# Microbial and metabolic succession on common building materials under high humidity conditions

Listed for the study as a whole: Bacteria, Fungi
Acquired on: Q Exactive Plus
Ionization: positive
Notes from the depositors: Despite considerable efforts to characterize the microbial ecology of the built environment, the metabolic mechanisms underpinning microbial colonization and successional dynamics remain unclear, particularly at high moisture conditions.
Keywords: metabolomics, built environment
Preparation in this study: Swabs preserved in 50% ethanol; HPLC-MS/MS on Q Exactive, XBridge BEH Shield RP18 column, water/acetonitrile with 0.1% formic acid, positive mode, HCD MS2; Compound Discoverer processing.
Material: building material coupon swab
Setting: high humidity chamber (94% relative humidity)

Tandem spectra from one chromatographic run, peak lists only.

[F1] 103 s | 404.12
{"ions": {"72.8795": 5, "83.0228": 4, "89.9753": 5, "113.8682": 4, "149.0467": 100, "150.0475": 29, "151.0261": 52, "151.0441": 22, "152.0266": 10, "153.0231": 8, "167.0578": 5, "169.0358": 5, "260.0903": 5, "300.2021": 4, "360.2429": 25, "361.2433": 28, "362.2436": 7, "399.9551": 5}}

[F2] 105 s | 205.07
{"ions": {"60.0822": 13, "80.9864": 5, "85.0302": 100, "89.9724": 5, "113.8726": 11, "131.9002": 7}}

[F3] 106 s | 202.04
{"ions": {"66.0020": 5, "70.0668": 100, "71.0619": 32, "85.0152": 41, "88.0887": 35, "89.9764": 7, "98.9662": 7, "103.0260": 17, "113.8759": 7, "116.0727": 13, "129.0419": 11, "158.1313": 14, "175.0840": 32}}

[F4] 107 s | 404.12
{"ions": {"72.8797": 3, "72.8833": 3, "149.0468": 100, "150.0469": 27, "151.0259": 57, "151.0446": 12, "152.0260": 11, "153.0233": 5, "167.0573": 10, "168.0589": 4, "169.0371": 4, "360.2408": 22, "361.2433": 33, "362.2412": 11}}

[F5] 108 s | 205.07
{"ions": {"60.0822": 11, "85.0301": 100, "86.0334": 4}}

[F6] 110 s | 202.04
{"ions": {"70.0668": 100, "71.0619": 23, "72.8827": 6, "85.0152": 35, "88.0887": 31, "89.9770": 6, "100.0773": 12, "103.0259": 22, "113.8747": 5, "116.0725": 25, "129.0415": 7, "131.0567": 5, "142.0883": 6, "158.1316": 12, "175.0842": 23}}

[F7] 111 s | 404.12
{"ions": {"149.0468": 100, "150.0466": 29, "151.0260": 53, "151.0439": 16, "152.0257": 17, "153.0224": 8, "167.0575": 13, "168.0572": 4, "169.0370": 10, "360.2411": 35, "361.2431": 33, "362.2403": 15}}

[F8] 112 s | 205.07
{"ions": {"60.0822": 14, "85.0301": 100, "86.0334": 4}}

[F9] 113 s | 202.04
{"ions": {"60.0823": 5, "70.0669": 100, "71.0621": 20, "72.0725": 4, "72.0825": 8, "83.0510": 6, "85.0153": 50, "88.0887": 38, "89.9736": 7, "100.0779": 19, "103.0260": 23, "108.0466": 7, "116.0726": 29, "117.0419": 5, "129.0418": 12, "145.0361": 6, "158.1312": 11, "175.0845": 29}}

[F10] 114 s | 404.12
{"ions": {"149.0468": 100, "150.0465": 30, "151.0260": 39, "151.0433": 13, "152.0261": 10, "153.0233": 4, "167.0580": 11, "360.2414": 30, "361.2426": 29, "362.2415": 9}}

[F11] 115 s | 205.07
{"ions": {"60.0822": 12, "85.0301": 100, "86.0334": 4}}

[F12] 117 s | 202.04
{"ions": {"58.0668": 5, "70.0668": 100, "71.0620": 18, "72.0824": 5, "84.0824": 4, "85.0152": 48, "86.9944": 5, "88.0885": 36, "100.0776": 10, "103.0258": 22, "108.0460": 5, "113.8740": 8, "116.0723": 34, "129.0415": 19, "131.0566": 7, "145.0369": 5, "158.1310": 6, "175.0839": 37}}

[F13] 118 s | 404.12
{"ions": {"122.9264": 8, "149.0467": 100, "150.0466": 31, "151.0263": 54, "151.0440": 21, "152.0257": 15, "153.0225": 9, "167.0572": 12, "168.0581": 5, "169.0372": 10, "170.0374": 4, "236.9078": 4, "360.2408": 30, "361.2425": 37, "362.2404": 15}}

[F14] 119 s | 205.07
{"ions": {"60.0823": 15, "85.0301": 100, "145.0517": 4}}

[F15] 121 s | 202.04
{"ions": {"70.0668": 100, "71.0620": 21, "72.0822": 11, "85.0152": 42, "86.0981": 5, "88.0885": 37, "100.0775": 19, "103.0258": 24, "108.0461": 7, "115.0886": 4, "116.0724": 36, "129.0414": 17, "131.0566": 5, "142.0535": 5, "142.0879": 5, "158.0941": 5, "158.1310": 12, "175.0833": 33}}

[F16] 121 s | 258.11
{"ions": {"55.0707": 6, "57.0351": 8, "57.0651": 7, "70.0666": 17, "72.0824": 12, "72.8803": 8, "77.9222": 7, "84.0824": 8, "85.0302": 27, "96.0462": 100, "101.0723": 7, "110.0730": 13, "113.8742": 8, "122.9263": 11, "129.1405": 61, "155.1204": 12, "167.0932": 7}}

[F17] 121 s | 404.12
{"ions": {"93.9022": 5, "113.8797": 8, "122.9262": 46, "149.0466": 100, "150.0466": 12, "151.0258": 61, "151.0442": 21, "152.0256": 9, "167.0574": 8, "169.0374": 7, "301.0518": 6, "360.2406": 32, "361.2436": 22}}

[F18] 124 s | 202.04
{"ions": {"70.0668": 58, "71.0620": 13, "72.0826": 6, "80.0513": 22, "85.0151": 13, "86.0981": 7, "88.0886": 13, "89.9766": 4, "93.0592": 3, "100.0774": 5, "108.0462": 100, "109.0495": 5, "116.0726": 23, "138.9409": 3, "158.1308": 5, "175.0837": 5, "184.0796": 5, "193.8970": 3}}

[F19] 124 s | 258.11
{"ions": {"60.0823": 10, "70.0667": 5, "86.0978": 18, "96.0461": 26, "104.1087": 100, "105.1126": 3, "125.0018": 20, "129.1405": 10, "155.1196": 5, "184.0753": 5, "258.1130": 16}}

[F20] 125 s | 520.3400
{"ions": {"60.0570": 8, "72.8803": 7, "80.9404": 7, "89.9758": 10, "112.9735": 6, "122.9266": 100, "124.9249": 9, "181.9646": 13, "223.0284": 9, "236.9083": 36, "477.3492": 9}}

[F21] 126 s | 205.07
{"ions": {"60.0824": 16, "85.0301": 100, "86.0334": 7}}

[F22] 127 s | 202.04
{"ions": {"70.0665": 8, "71.0115": 4, "80.0512": 27, "89.9735": 7, "99.9381": 4, "108.0463": 100, "109.0499": 6, "113.8775": 7, "116.0726": 6, "156.0835": 5}}

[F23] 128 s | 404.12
{"ions": {"62.0617": 45, "70.0667": 29, "72.0823": 7, "84.0460": 5, "84.0825": 17, "86.0981": 20, "98.9771": 7, "104.1089": 21, "113.8769": 5, "118.0884": 4, "122.9263": 4, "129.1042": 14, "149.0471": 6, "150.0464": 4, "221.0451": 16, "222.0221": 100, "223.0263": 3, "223.9744": 4}}

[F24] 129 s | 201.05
{"ions": {"64.0488": 3, "80.0510": 27, "89.9757": 6, "93.0585": 7, "98.9771": 7, "108.0461": 100, "113.8752": 5, "126.0269": 4, "141.0502": 8, "141.8775": 4}}

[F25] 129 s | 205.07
{"ions": {"60.0823": 15, "85.0302": 100}}

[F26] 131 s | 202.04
{"ions": {"51.0273": 4, "68.0069": 4, "70.0667": 13, "72.8804": 6, "80.0513": 12, "86.0983": 11, "89.9814": 5, "98.9773": 6, "108.0462": 100, "124.8955": 5, "156.0831": 7}}

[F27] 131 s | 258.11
{"ions": {"60.0823": 3, "86.0980": 12, "104.1088": 100, "125.0015": 15, "258.1121": 23}}

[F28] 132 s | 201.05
{"ions": {"69.0352": 5, "80.0514": 18, "85.0298": 3, "93.0590": 5, "98.9772": 6, "108.0463": 100, "156.0828": 3, "184.0787": 4}}

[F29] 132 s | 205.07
{"ions": {"60.0822": 16, "85.0302": 100}}

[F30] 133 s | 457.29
{"ions": {"58.0665": 29, "60.0822": 11, "70.0668": 83, "84.0825": 24, "86.0982": 8, "104.1088": 100, "115.1246": 40, "116.0723": 37, "118.0878": 46, "130.0880": 9, "156.0440": 48, "184.0652": 7, "184.0919": 18, "187.0396": 12, "205.0590": 7, "222.0226": 21, "236.1518": 20, "274.1077": 77}}

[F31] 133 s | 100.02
{"ions": {"53.0402": 4, "55.0559": 34, "56.0509": 6, "56.9664": 6, "57.0350": 5, "58.0668": 23, "68.9837": 4, "69.0352": 100, "70.0384": 12, "71.0507": 12, "82.0156": 4, "82.0667": 10, "83.0510": 5, "83.0872": 44, "84.0461": 28, "86.9945": 12}}

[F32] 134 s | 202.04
{"ions": {"56.9661": 4, "69.0350": 8, "70.0668": 29, "80.0511": 20, "84.9131": 4, "86.0984": 24, "93.0590": 5, "98.9772": 23, "104.1090": 14, "108.0461": 100, "109.0494": 5, "113.8785": 5, "116.0726": 4, "127.0369": 4, "132.1038": 6, "142.0883": 8, "155.0839": 4, "156.0828": 4}}

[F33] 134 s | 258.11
{"ions": {"60.0825": 11, "86.0983": 18, "104.1088": 100, "125.0017": 20, "184.0749": 6, "258.1122": 19}}

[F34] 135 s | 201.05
{"ions": {"56.9663": 7, "69.0351": 19, "70.0668": 5, "72.8867": 4, "73.0299": 5, "80.0512": 18, "85.0302": 6, "95.0623": 5, "98.9771": 40, "104.1089": 15, "108.0461": 100, "110.9772": 6, "124.9931": 4, "126.0268": 5, "141.0502": 8, "155.0840": 4, "156.0834": 5, "158.9986": 5}}

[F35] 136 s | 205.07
{"ions": {"60.0823": 18, "85.0302": 100, "86.0336": 6, "113.8757": 5, "186.2009": 4}}

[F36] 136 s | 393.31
{"ions": {"60.0822": 17, "67.0557": 22, "69.0351": 7, "70.0667": 42, "72.0823": 10, "84.0460": 8, "84.0824": 22, "85.0302": 86, "86.0980": 21, "95.0508": 11, "98.9770": 7, "104.1088": 100, "115.1249": 18, "118.0888": 7, "120.0825": 21, "130.0881": 7, "184.0659": 49, "223.1835": 8}}

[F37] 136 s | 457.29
{"ions": {"70.0668": 58, "72.0825": 15, "84.0823": 23, "86.0981": 14, "97.0303": 14, "104.1088": 38, "115.1248": 17, "116.0726": 22, "118.0882": 20, "159.0940": 18, "183.0930": 23, "184.0663": 17, "184.0916": 33, "185.1096": 22, "197.1104": 15, "198.1176": 18, "236.1519": 16, "385.2056": 100}}

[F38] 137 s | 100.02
{"ions": {"53.0401": 8, "55.0558": 25, "56.0510": 8, "57.0349": 9, "58.0667": 8, "59.0508": 3, "69.0352": 100, "70.0384": 12, "71.0507": 10, "82.0669": 9, "83.0509": 8, "83.0873": 15, "84.0461": 18}}

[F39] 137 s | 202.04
{"ions": {"56.9663": 11, "58.0669": 14, "69.0352": 25, "70.0668": 100, "71.0621": 20, "80.0512": 22, "84.0826": 12, "85.0301": 26, "86.0982": 90, "98.9772": 67, "100.0776": 12, "104.1088": 38, "108.0462": 81, "116.0725": 28, "132.1039": 33, "142.0882": 36, "155.0837": 17, "157.1351": 14}}

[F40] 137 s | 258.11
{"ions": {"60.0823": 7, "86.0982": 17, "104.1088": 100, "125.0016": 18, "184.0759": 6, "258.1125": 15}}

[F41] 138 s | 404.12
{"ions": {"62.0615": 5, "70.0668": 14, "72.0825": 10, "84.0461": 4, "84.0827": 9, "86.0981": 13, "87.0458": 40, "96.0462": 66, "104.1089": 19, "118.0879": 6, "119.0509": 8, "129.1408": 10, "149.0471": 5, "182.0835": 50, "184.0655": 8, "222.0222": 100}}

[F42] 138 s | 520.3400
{"ions": {"60.0824": 4, "70.0668": 88, "72.0825": 34, "84.0462": 16, "84.0827": 20, "85.0300": 6, "86.0983": 28, "98.0981": 14, "102.0568": 5, "104.1088": 100, "114.1046": 5, "116.0728": 11, "118.0880": 31, "124.0527": 5, "130.0516": 4, "130.0885": 17, "175.1214": 10, "184.0659": 85}}

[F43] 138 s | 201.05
{"ions": {"60.0824": 15, "69.0351": 55, "70.0668": 37, "73.0300": 14, "80.0512": 24, "85.0302": 78, "86.0981": 14, "95.0622": 15, "97.0301": 14, "98.9771": 64, "104.1087": 26, "108.0462": 100, "109.0779": 21, "126.0264": 17, "141.0501": 37, "142.0884": 16, "155.0833": 47, "184.0643": 14}}

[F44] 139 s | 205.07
{"ions": {"60.0823": 17, "85.0302": 100, "86.0337": 5, "113.8755": 4, "205.0697": 3}}

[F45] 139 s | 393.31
{"ions": {"60.0822": 10, "67.0557": 27, "70.0668": 100, "72.0822": 28, "84.0461": 25, "84.0824": 33, "85.0302": 67, "86.0982": 64, "95.0508": 39, "104.1088": 84, "115.1247": 23, "116.0725": 10, "120.0825": 54, "130.0881": 22, "136.0777": 27, "184.0660": 54, "216.0911": 32, "240.0912": 11}}

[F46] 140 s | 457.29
{"ions": {"70.0669": 36, "72.0824": 11, "84.0824": 14, "86.0982": 20, "97.0303": 16, "104.1089": 21, "116.0727": 11, "130.0673": 11, "130.0884": 11, "159.0936": 20, "168.0831": 17, "183.0938": 19, "184.0906": 16, "185.1108": 32, "197.1100": 12, "198.1180": 19, "385.2058": 100, "386.2092": 13}}

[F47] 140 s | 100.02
{"ions": {"50.0127": 4, "55.0558": 11, "69.0352": 100, "71.0507": 6, "72.8806": 5, "89.9757": 6}}

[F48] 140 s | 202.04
{"ions": {"56.9662": 14, "69.0352": 22, "70.0668": 100, "71.0619": 13, "84.0824": 15, "85.0301": 44, "86.0982": 84, "98.9770": 52, "104.1087": 42, "108.0463": 32, "116.0726": 32, "121.0665": 24, "132.1039": 28, "142.0882": 39, "143.1084": 15, "155.0838": 19, "157.1357": 15, "184.0994": 13}}

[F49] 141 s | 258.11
{"ions": {"60.0822": 14, "72.8809": 3, "86.0982": 24, "86.9438": 3, "89.9766": 4, "98.9857": 4, "104.1088": 100, "125.0016": 18, "184.0768": 4, "218.2386": 4, "229.9975": 5, "258.1133": 8}}

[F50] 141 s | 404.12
{"ions": {"70.0668": 30, "72.0823": 24, "84.0825": 16, "86.0981": 20, "87.0459": 65, "96.0462": 100, "104.1087": 36, "129.1405": 14, "130.0882": 11, "149.0468": 52, "150.0479": 17, "151.0260": 23, "182.0833": 85, "184.0664": 16, "222.0222": 99, "319.0837": 20, "360.2404": 21, "361.2459": 20}}

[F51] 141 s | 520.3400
{"ions": {"60.0822": 5, "70.0668": 100, "72.0825": 26, "84.0460": 16, "84.0825": 33, "86.0980": 18, "98.0981": 18, "104.1087": 79, "114.1042": 5, "116.0725": 14, "118.0881": 14, "124.0521": 5, "130.0879": 13, "148.0627": 6, "166.0995": 6, "175.1213": 17, "184.0656": 81, "230.0834": 5}}

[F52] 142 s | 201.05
{"ions": {"69.0352": 100, "70.0668": 38, "73.0300": 17, "81.0351": 20, "85.0301": 96, "86.0981": 17, "97.0300": 20, "98.9772": 88, "104.1087": 55, "108.0462": 54, "109.0778": 22, "136.0776": 18, "141.0501": 23, "142.0883": 26, "155.0837": 48, "158.9983": 21, "182.0834": 34, "184.0654": 33}}

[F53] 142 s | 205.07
{"ions": {"60.0823": 14, "85.0302": 100, "86.0334": 5, "118.0670": 12, "144.0834": 3, "146.0619": 17, "188.0734": 17}}

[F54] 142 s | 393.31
{"ions": {"67.0557": 11, "69.0351": 14, "70.0668": 100, "72.0823": 35, "84.0461": 40, "84.0826": 61, "85.0300": 38, "86.0981": 84, "98.9771": 15, "104.1087": 55, "115.1250": 12, "120.0823": 51, "130.0880": 69, "148.0628": 13, "184.0665": 30, "216.0913": 55, "240.0898": 10, "300.1129": 11}}

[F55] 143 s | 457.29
{"ions": {"70.0666": 11, "86.0981": 9, "104.1088": 9, "115.1253": 6, "130.0878": 7, "159.0941": 12, "168.0829": 6, "183.0943": 11, "184.0914": 6, "185.1095": 28, "197.1093": 18, "198.1167": 10, "278.0540": 7, "289.3005": 6, "295.1237": 7, "309.1441": 10, "385.2053": 100, "409.2226": 6}}

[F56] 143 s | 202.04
{"ions": {"56.9664": 24, "69.0352": 41, "70.0668": 100, "71.0618": 16, "79.0559": 18, "85.0302": 40, "86.0981": 45, "93.0716": 18, "98.9771": 98, "104.1087": 59, "108.0456": 27, "114.0567": 21, "116.0723": 21, "121.0667": 28, "142.0882": 34, "155.0832": 22, "159.0463": 17, "184.0650": 24}}

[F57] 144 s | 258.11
{"ions": {"60.0822": 8, "86.0980": 15, "98.9860": 3, "104.1087": 100, "125.0013": 17, "184.0763": 5, "258.1122": 15}}

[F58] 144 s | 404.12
{"ions": {"70.0667": 7, "84.0824": 7, "86.0981": 6, "96.0462": 8, "104.1088": 11, "149.0467": 100, "150.0466": 26, "151.0262": 63, "151.0440": 15, "152.0257": 14, "153.0223": 8, "167.0577": 12, "169.0370": 12, "182.0832": 8, "222.0220": 35, "360.2409": 30, "361.2434": 30, "362.2398": 12}}

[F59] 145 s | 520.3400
{"ions": {"70.0668": 100, "71.0701": 9, "72.0825": 27, "84.0461": 15, "84.0825": 28, "85.0301": 10, "86.0983": 16, "98.0982": 21, "104.1087": 99, "114.1046": 10, "116.0724": 15, "124.0777": 9, "130.0518": 5, "130.0880": 23, "148.0625": 10, "166.0997": 5, "175.1212": 18, "184.0657": 89}}

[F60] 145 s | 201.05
{"ions": {"56.9662": 19, "69.0351": 91, "70.0667": 19, "81.0351": 19, "83.0509": 19, "85.0302": 44, "97.0301": 14, "98.9770": 100, "104.1086": 54, "108.0460": 27, "110.9772": 19, "121.0669": 14, "124.0779": 16, "136.0777": 18, "155.0839": 18, "158.9988": 15, "182.0831": 27, "184.0655": 32}}

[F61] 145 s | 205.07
{"ions": {"60.0824": 16, "84.0462": 9, "85.0302": 100, "86.0332": 7, "96.0463": 5, "102.0391": 5, "102.0569": 4, "118.0669": 17, "132.0827": 5, "138.0568": 12, "144.0827": 8, "146.0619": 37, "188.0727": 29, "205.0714": 8}}

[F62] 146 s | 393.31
{"ions": {"70.0666": 24, "72.0824": 10, "72.8812": 7, "84.0462": 11, "84.0825": 81, "85.0301": 11, "86.0981": 31, "98.9771": 7, "104.1087": 31, "116.0724": 10, "120.0825": 38, "130.0880": 100, "136.0776": 7, "184.0656": 11, "216.0904": 73, "217.0947": 8, "240.0907": 35, "300.1103": 41}}

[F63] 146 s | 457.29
{"ions": {"70.0668": 6, "89.9753": 6, "130.0668": 6, "130.0880": 6, "159.0939": 22, "163.8277": 6, "168.0829": 26, "169.0779": 6, "183.0940": 22, "184.1024": 8, "185.1099": 29, "197.1094": 13, "198.1175": 24, "297.1415": 6, "309.1389": 9, "385.2044": 100, "386.2089": 8, "455.5041": 7}}

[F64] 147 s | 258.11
{"ions": {"60.0822": 15, "86.0980": 22, "104.1087": 100, "125.0015": 19, "184.0759": 5, "258.1129": 19}}

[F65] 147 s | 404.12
{"ions": {"72.0460": 7, "104.1087": 8, "114.0568": 5, "130.0880": 6, "149.0467": 100, "150.0466": 30, "151.0262": 46, "151.0439": 15, "152.0255": 12, "153.0222": 7, "167.0578": 10, "168.0570": 5, "169.0369": 10, "222.0221": 26, "274.1100": 8, "360.2408": 34, "361.2428": 39, "362.2403": 14}}

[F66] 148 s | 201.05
{"ions": {"56.9664": 27, "69.0351": 84, "70.0668": 21, "83.0507": 15, "85.0300": 43, "93.0715": 15, "97.0301": 19, "98.9771": 100, "104.1088": 60, "108.0461": 19, "110.9773": 17, "121.0663": 20, "141.0498": 16, "154.0882": 15, "155.0834": 23, "158.9987": 19, "182.0835": 31, "184.0652": 39}}

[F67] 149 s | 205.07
{"ions": {"60.0822": 12, "84.0460": 12, "85.0301": 100, "102.0387": 4, "118.0668": 11, "138.0565": 13, "146.0620": 25, "188.0723": 27, "205.0708": 12}}

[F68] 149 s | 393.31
{"ions": {"69.0348": 12, "70.0668": 11, "84.0459": 13, "84.0825": 67, "85.0299": 6, "86.0979": 16, "98.9770": 11, "104.1088": 25, "115.1247": 7, "116.0723": 6, "120.0827": 7, "130.0516": 6, "130.0881": 100, "184.0661": 13, "191.0840": 14, "216.0902": 75, "240.0895": 31, "300.1115": 34}}

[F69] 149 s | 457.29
{"ions": {"57.9317": 5, "84.0823": 7, "89.9760": 9, "115.1245": 6, "130.0672": 8, "130.0874": 7, "159.0941": 13, "183.0933": 14, "185.1099": 24, "189.9688": 6, "197.1094": 22, "198.1175": 9, "201.1062": 6, "206.8858": 6, "222.1704": 7, "245.2518": 6, "336.7776": 6, "385.2053": 100}}

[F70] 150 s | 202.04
{"ions": {"56.9664": 27, "69.0352": 46, "70.0668": 57, "79.0559": 28, "85.0302": 19, "86.0982": 21, "93.0715": 32, "97.0303": 25, "98.9771": 100, "104.1088": 87, "105.0353": 16, "110.9772": 17, "121.0668": 59, "131.0510": 19, "156.1037": 18, "159.0459": 61, "184.0654": 32, "184.0987": 19}}

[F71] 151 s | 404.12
{"ions": {"72.0461": 16, "91.0560": 11, "104.1088": 8, "114.0568": 12, "130.0881": 9, "149.0469": 100, "150.0466": 30, "151.0262": 44, "151.0439": 14, "152.0260": 12, "161.0616": 6, "167.0577": 15, "169.0371": 8, "222.0222": 37, "274.1101": 21, "360.2413": 38, "361.2431": 37, "362.2405": 14}}

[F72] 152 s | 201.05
{"ions": {"56.9664": 19, "69.0352": 96, "81.0352": 19, "83.0508": 20, "85.0302": 34, "93.0718": 17, "97.0303": 20, "98.9772": 100, "99.0458": 15, "104.1088": 64, "108.0465": 17, "110.9774": 15, "121.0666": 33, "147.0672": 13, "155.0834": 17, "158.9986": 25, "182.0834": 27, "184.0658": 58}}

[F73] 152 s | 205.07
{"ions": {"60.0824": 20, "84.0462": 5, "85.0302": 100, "86.0336": 4, "96.0465": 4, "97.0300": 5, "102.0394": 6, "113.8778": 4, "118.0670": 20, "122.9175": 3, "138.0572": 6, "144.0828": 6, "146.0614": 40, "188.0728": 27, "205.0710": 7}}

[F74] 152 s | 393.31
{"ions": {"69.0351": 13, "70.0667": 15, "84.0461": 14, "84.0825": 49, "85.0300": 8, "86.0982": 15, "98.9773": 7, "104.1089": 23, "115.1249": 19, "120.0827": 12, "130.0880": 73, "131.0914": 6, "184.0664": 14, "191.0846": 12, "204.0909": 8, "216.0904": 100, "240.0902": 47, "300.1120": 40}}
